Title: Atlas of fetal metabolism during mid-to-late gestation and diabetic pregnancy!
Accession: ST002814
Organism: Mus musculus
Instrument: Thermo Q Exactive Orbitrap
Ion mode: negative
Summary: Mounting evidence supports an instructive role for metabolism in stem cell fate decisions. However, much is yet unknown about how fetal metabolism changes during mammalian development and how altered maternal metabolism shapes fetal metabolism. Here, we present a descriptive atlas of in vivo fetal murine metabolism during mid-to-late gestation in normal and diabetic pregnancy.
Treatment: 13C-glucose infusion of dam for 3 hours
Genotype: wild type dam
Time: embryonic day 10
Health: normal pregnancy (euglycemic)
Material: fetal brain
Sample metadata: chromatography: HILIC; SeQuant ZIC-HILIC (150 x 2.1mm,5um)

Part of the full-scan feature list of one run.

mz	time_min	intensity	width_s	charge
361.015	8.55	3.4e5	16	1
175.023	8.55	3.2e5	25	1
611.086	8.55	3.2e5	19	-
117.017	8.60	3.5e6	19	1
426.019	8.60	2.6e6	22	1
112.038	8.60	7.5e5	22	1
351.045	8.65	6.3e5	16	1
147.019	8.65	6.1e5	13	-
190.016	8.65	5.3e5	22	-
112.050	8.65	4.1e5	53	-
140.010	8.76	2.7e7	19	1
101.022	8.76	3.1e6	22	1
281.029	8.76	2.7e6	16	-
102.026	8.76	9.3e5	13	-
193.033	8.76	3.4e5	22	-
145.012	8.81	1.3e7	16	-
78.957	8.81	3.2e6	22	-
146.015	8.81	2.9e6	16	-
147.019	8.81	2.6e6	19	1
161.007	8.81	4.1e5	16	-
237.987	8.86	2.5e6	16	-
307.005	8.86	4.6e5	16	-
288.995	8.86	4.5e5	16	-
333.057	8.86	4.2e5	22	1
242.989	8.86	3.6e5	13	-
335.963	8.86	3.3e5	13	-
531.915	8.91	3.9e5	16	-
96.971	8.91	3.3e5	25	-
433.939	8.91	3.2e5	16	-
96.968	8.97	5.5e7	22	1
194.944	8.97	3.8e7	19	1
176.934	8.97	9.9e6	19	-
78.957	8.97	5.1e6	16	-
103.002	8.97	4.7e5	19	-
292.921	9.02	1.8e7	22	1
390.897	9.02	3.6e6	22	1
488.873	9.02	8.5e5	22	-
610.795	9.02	8.1e5	25	1
512.818	9.07	1.5e6	25	1
116.005	9.07	5.0e5	9	1
414.843	9.07	4.3e5	25	1
179.054	9.12	6.5e6	19	1
445.049	9.12	2.0e6	19	1
230.989	9.12	7.7e5	22	1
132.996	9.12	6.1e5	16	-
133.007	9.12	4.7e5	22	-
275.020	9.12	4.3e5	16	-
96.958	9.12	3.9e5	28	-
133.012	9.18	6.2e7	19	-
134.015	9.18	1.4e7	19	1
135.019	9.18	8.1e6	19	1
115.002	9.18	4.9e6	19	1
259.020	9.18	9.5e5	25	1
412.879	9.18	5.9e5	31	-
356.997	9.18	4.6e5	22	1
168.989	9.23	2.4e6	16	1
165.017	9.23	1.2e6	22	1
266.966	9.23	1.1e6	16	1
133.029	9.23	5.2e5	19	-
171.999	9.23	4.7e5	16	-
314.903	9.23	3.9e5	38	-
480.978	9.23	3.7e5	19	1
364.942	9.23	3.2e5	16	-
289.031	9.28	4.0e5	19	1
349.019	9.28	3.2e5	16	1
377.010	9.33	1.1e6	16	1
304.989	9.33	8.4e5	22	1
207.013	9.39	1.2e7	31	1
314.016	9.39	1.4e6	31	1
423.019	9.39	1.3e6	13	1
422.023	9.39	3.5e5	13	-
565.043	9.44	2.3e6	22	1
415.033	9.44	7.6e5	22	1
567.050	9.44	7.3e5	22	-
568.053	9.44	6.0e5	22	1
571.063	9.44	4.8e5	22	1
195.990	9.49	3.0e6	19	1
404.011	9.49	2.1e6	16	1
124.005	9.49	7.0e5	19	-
152.000	9.49	3.9e5	22	-
135.028	9.59	1.6e7	35	1
505.984	9.59	1.5e7	22	1
527.953	9.59	4.5e6	19	1
263.473	9.59	3.0e6	19	2
426.019	9.59	1.4e6	22	1
508.994	9.59	6.9e5	22	1
603.961	9.59	4.6e5	22	1
511.001	9.59	4.2e5	19	1
625.929	9.59	3.5e5	25	1
175.034	9.64	1.3e6	19	-
402.992	9.64	9.2e5	19	1
241.058	9.64	6.0e5	29	1
132.028	9.64	4.5e5	19	-
176.037	9.64	4.1e5	19	-
516.969	9.64	3.4e5	19	2
259.021	9.70	2.3e6	19	1
265.041	9.70	3.8e5	16	-
262.031	9.70	3.4e5	19	1
356.997	9.75	3.7e5	16	1
303.081	9.97	3.4e6	20	1
